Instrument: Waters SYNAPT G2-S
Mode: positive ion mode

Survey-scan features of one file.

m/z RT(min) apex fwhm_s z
733.498 12.30 1.1e3 9 -
750.488 12.30 9.9e2 17 -
736.342 12.30 9.5e2 10 -
744.331 12.30 9.0e2 5 -
695.475 12.30 8.9e2 11 -
708.477 12.30 7.5e2 15 -
760.500 12.30 7.2e2 9 -
729.996 12.30 7.2e2 12 -
850.782 12.30 7.1e2 8 -
758.526 12.31 1.6e3 15 -
767.317 12.31 1.2e3 9 -
746.507 12.31 1.1e3 13 1
768.849 12.31 1.1e3 12 -
704.483 12.31 9.9e2 10 -
784.731 12.31 9.5e2 8 -
763.511 12.31 9.3e2 9 -
849.567 12.31 8.4e2 11 -
767.912 12.31 6.2e2 12 -
754.529 12.31 6.0e2 6 -
745.505 12.33 1.3e3 17 -
765.532 12.33 1.3e3 12 -
754.669 12.33 1.0e3 9 -
751.015 12.33 9.5e2 8 -
777.527 12.33 9.3e2 15 -
775.927 12.33 8.0e2 8 -
754.122 12.35 1.2e3 15 -
795.539 12.35 1.1e3 17 -
712.473 12.35 1.0e3 7 -
787.527 12.35 9.5e2 14 -
758.305 12.35 9.3e2 9 -
779.498 12.35 8.8e2 11 -
805.338 12.35 8.4e2 8 -
773.747 12.35 8.1e2 8 -
812.559 12.35 7.8e2 15 -
757.389 12.35 6.6e2 8 -
757.330 12.35 6.5e2 10 -
722.664 12.35 5.4e2 11 -
769.501 12.35 5.4e2 10 -
764.510 12.37 1.0e3 25 -
731.487 12.37 1.0e3 10 -
